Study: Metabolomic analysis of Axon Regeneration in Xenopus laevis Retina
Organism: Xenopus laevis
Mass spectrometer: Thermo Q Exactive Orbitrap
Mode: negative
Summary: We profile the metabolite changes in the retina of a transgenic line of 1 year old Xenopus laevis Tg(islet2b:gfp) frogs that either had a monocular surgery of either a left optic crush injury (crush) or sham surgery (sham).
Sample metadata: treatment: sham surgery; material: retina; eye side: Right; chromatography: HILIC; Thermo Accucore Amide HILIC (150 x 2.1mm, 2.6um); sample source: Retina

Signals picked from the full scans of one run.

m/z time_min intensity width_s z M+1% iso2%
237.7653 2.12 6.9e4 4 - - -
188.8438 2.12 6.9e4 3 - - -
238.8585 2.12 6.5e4 7 - - -
324.6598 2.12 6.5e4 5 - - -
418.0816 2.12 6.5e4 4 - - -
229.8153 2.12 6.4e4 5 - - -
126.8801 2.12 6.4e4 5 - - -
117.0548 2.12 6.4e4 3 - - -
209.8337 2.12 6.4e4 3 - - -
115.0391 2.12 6.1e4 3 - - -
250.1121 2.12 6.1e4 3 - - -
118.0038 2.12 6.0e4 3 - - -
293.1766 2.12 5.9e4 5 - - -
259.8168 2.12 5.8e4 3 - - -
352.0734 2.12 5.8e4 5 - - -
290.7550 2.12 5.7e4 7 - - -
308.1719 2.12 5.7e4 3 - - -
273.7422 2.12 5.4e4 3 - - -
236.0811 2.12 5.4e4 4 - - -
128.0167 2.12 5.3e4 3 - - -
144.8928 2.12 5.3e4 3 - - -
194.9241 2.12 5.0e4 7 - - -
325.1847 2.12 5.0e4 4 - - -
108.9347 2.12 5.0e4 5 - - -
169.8738 2.12 5.0e4 3 - - -
152.9248 2.12 4.9e4 5 - - -
226.9785 2.12 4.8e4 5 - - -
232.7636 2.12 4.8e4 4 - - -
222.0802 2.12 4.6e4 12 - - -
307.9612 2.12 4.6e4 4 - - -
231.0712 2.12 4.5e4 3 - - -
251.7874 2.12 4.2e4 3 - - -
281.1261 2.12 4.2e4 5 - - -
142.8556 2.12 4.2e4 5 - - -
234.7617 2.12 4.1e4 4 - - -
311.1692 2.12 4.0e4 3 - - -
268.7776 2.12 4.0e4 3 - - -
247.7498 2.12 3.9e4 3 - - -
279.7564 2.12 3.7e4 4 - - -
498.2804 2.12 3.7e4 5 - - -
